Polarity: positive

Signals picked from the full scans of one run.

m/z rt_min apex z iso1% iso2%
144.986 14.00 1.5e1 - - -
137.966 14.01 1.6e1 - - -
452.417 14.02 1.3e1 - - -
101.009 14.02 1.2e1 - - -
115.965 14.03 3.9e1 - - -
142.995 14.03 2.1e1 - - -
510.443 14.04 1.0e1 - - -
422.373 14.05 1.0e1 - - -
156.993 14.05 1.7e1 - - -
223.995 14.06 2.5e1 - - -
284.919 14.06 2.0e1 - - -
165.994 14.06 1.9e1 - - -
263.249 14.06 1.3e1 - - -
101.012 14.07 1.3e1 - - -
245.883 14.08 2.4e1 - - -
142.990 14.10 2.1e1 - - -
112.518 14.11 3.7e1 - - -
110.020 14.11 2.7e1 - - -
114.017 14.11 1.2e1 - - -
480.440 14.11 1.0e1 - - -
165.986 14.12 1.9e1 - - -
452.403 14.13 2.8e1 - - -
284.916 14.13 2.4e1 - - -
113.964 14.13 1.9e1 - - -
138.974 14.13 1.5e1 - - -
261.228 14.13 1.5e1 - - -
243.213 14.13 1.4e1 - - -
751.526 14.13 1.0e1 - - -
235.168 14.13 1.0e1 - - -
417.242 14.14 1.0e1 - - -
336.165 14.15 3.9e1 - - -
113.969 14.16 1.7e1 - - -
117.964 14.16 1.2e1 - - -
338.162 14.16 1.8e1 - - -
438.399 14.16 1.1e1 - - -
182.968 14.17 3.7e1 - - -
261.222 14.17 2.1e1 - - -
746.561 14.18 1.5e1 - - -
101.072 14.19 2.5e1 - - -
570.458 14.20 1.5e1 - - -
608.625 14.20 1.0e1 - - -
497.314 14.21 2.5e1 - - -
165.988 14.22 1.4e1 - - -
256.911 14.22 1.3e1 - - -
110.020 14.22 2.4e1 - - -
384.203 14.22 2.3e1 - - -
538.546 14.22 1.2e1 - - -
734.475 14.23 1.5e1 - - -
113.016 14.24 4.8e1 - - -
711.487 14.24 3.5e1 - - -
549.421 14.24 3.5e1 - - -
182.963 14.27 4.6e1 - - -
115.967 14.27 3.7e1 - - -
145.960 14.27 3.2e1 - - -
113.966 14.27 2.0e1 - - -
452.401 14.27 1.8e1 - - -
337.281 14.27 1.6e1 - - -
385.209 14.27 1.4e1 - - -
186.981 14.29 3.5e1 - - -
482.419 14.29 1.9e1 - - -
138.981 14.30 1.8e1 - - -
633.421 14.30 1.2e1 - - -
115.969 14.31 3.7e1 - - -
263.247 14.31 1.7e1 - - -
335.147 14.31 9.9e0 - - -
113.969 14.32 1.8e1 - - -
245.887 14.33 2.8e1 - - -
111.524 14.33 6.5e1 - - -
286.907 14.33 1.7e1 - - -
562.526 14.34 1.4e1 - - -
550.545 14.34 1.2e1 - - -
117.959 14.35 1.4e1 - - -
564.555 14.35 1.3e1 - - -
156.997 14.35 1.3e1 - - -
447.257 14.36 5.2e1 - - -
141.985 14.36 4.2e1 - - -
580.578 14.36 1.3e1 - - -
578.563 14.36 1.2e1 - - -
311.269 14.38 2.9e1 - - -
142.994 14.38 2.5e1 - - -
576.571 14.38 1.2e1 - - -
140.997 14.38 4.7e1 - - -
526.442 14.38 1.5e1 - - -
101.008 14.38 1.0e1 - - -
241.893 14.40 2.4e1 - - -
113.964 14.40 1.9e1 - - -
165.991 14.40 1.7e1 - - -
632.621 14.40 1.6e1 - - -
125.977 14.40 1.1e1 - - -
154.970 14.40 9.9e0 - - -
284.917 14.41 2.8e1 - - -
422.389 14.41 2.5e1 - - -
408.379 14.41 1.3e1 - - -
494.488 14.41 1.1e1 - - -
504.476 14.41 1.1e1 - - -
291.896 14.41 1.0e1 - - -
241.888 14.42 2.5e1 - - -
520.492 14.42 1.2e1 - - -
313.903 14.42 1.1e1 - - -
113.016 14.43 4.2e1 - - -
478.439 14.44 1.0e1 - - -
449.268 14.44 1.7e1 - - -
522.500 14.44 1.3e1 - - -
377.330 14.44 1.0e1 - - -
100.013 14.45 2.7e1 - - -
538.537 14.45 1.7e1 - - -
256.915 14.45 1.3e1 - - -
101.074 14.46 2.6e1 - - -
506.477 14.46 1.2e1 - - -
496.495 14.47 1.2e1 - - -
518.471 14.47 1.0e1 - - -
223.988 14.48 2.9e1 - - -
369.188 14.48 2.2e1 - - -
468.388 14.48 1.4e1 - - -
634.650 14.48 1.2e1 - - -
352.328 14.49 2.4e1 - - -
578.203 14.49 1.7e1 - - -
117.968 14.49 1.4e1 - - -
554.559 14.49 1.4e1 - - -
138.980 14.49 1.1e1 - - -
271.094 14.49 2.8e1 - - -
101.509 14.49 1.8e1 - - -
466.452 14.49 1.5e1 - - -
504.467 14.49 1.3e1 - - -
186.984 14.50 3.7e1 - - -
241.888 14.50 2.7e1 - - -
145.956 14.52 2.9e1 - - -
245.887 14.52 2.9e1 - - -
144.983 14.52 1.7e1 - - -
302.984 14.52 1.7e1 - - -
520.484 14.52 1.4e1 - - -
550.524 14.52 1.2e1 - - -
182.196 14.52 1.2e1 - - -
483.277 14.53 3.0e1 - - -
284.915 14.53 2.4e1 - - -
552.552 14.53 1.6e1 - - -
182.192 14.53 1.4e1 - - -
1021.455 14.53 1.2e1 - - -
632.607 14.54 1.4e1 - - -
243.888 14.55 6.2e1 - - -
492.447 14.55 1.7e1 - - -
554.470 14.55 1.4e1 - - -
566.564 14.55 1.2e1 - - -
101.071 14.55 3.0e1 - - -
588.561 14.55 1.5e1 - - -
115.965 14.56 2.7e1 - - -
269.106 14.56 1.2e1 - - -
521.498 14.56 1.1e1 - - -
141.961 14.57 3.0e1 - - -
138.974 14.57 1.3e1 - - -
182.964 14.58 3.3e1 - - -
290.612 14.59 2.5e1 - - -
244.893 14.59 1.7e1 - - -
536.184 14.59 1.3e1 - - -
568.591 14.59 1.3e1 - - -
142.994 14.60 1.9e1 - - -
618.615 14.60 1.7e1 - - -
641.141 14.60 1.5e1 - - -
562.529 14.60 1.4e1 - - -
534.498 14.60 1.4e1 - - -
686.127 14.60 1.2e1 - - -
639.141 14.60 3.0e1 - - -
532.480 14.60 1.1e1 - - -
483.268 14.61 3.5e1 - - -
566.577 14.61 2.4e1 - - -
687.141 14.61 1.4e1 - - -
498.509 14.61 1.0e1 - - -
965.552 14.62 2.2e1 1 64 -
562.544 14.63 1.5e1 - - -
245.883 14.64 2.9e1 - - -
352.325 14.64 2.4e1 - - -
286.908 14.64 1.3e1 - - -
141.986 14.66 4.8e1 - - -
540.189 14.66 4.1e1 - - -
241.889 14.66 1.7e1 - - -
536.197 14.66 1.6e1 - - -
443.345 14.66 1.1e1 - - -
521.235 14.66 1.0e1 - - -
272.092 14.66 1.0e1 - - -
737.375 14.66 4.7e1 - - -
367.633 14.66 4.2e1 - - -
636.303 14.66 3.8e1 - - -
588.251 14.66 2.9e1 - - -
100.013 14.66 2.5e1 - - -
594.590 14.66 1.6e1 - - -
664.666 14.66 1.2e1 - - -
600.569 14.66 1.0e1 - - -
639.122 14.67 3.8e1 - - -
270.608 14.67 3.2e1 - - -
466.428 14.67 2.0e1 - - -
422.387 14.67 1.9e1 - - -
524.520 14.67 1.8e1 - - -
464.428 14.67 1.2e1 - - -
388.149 14.68 3.0e1 - - -
724.389 14.68 2.5e1 - - -
449.265 14.69 2.8e1 - - -
338.341 14.69 2.0e1 - - -
241.885 14.69 1.9e1 - - -
537.202 14.69 1.8e1 - - -
582.599 14.69 1.2e1 - - -
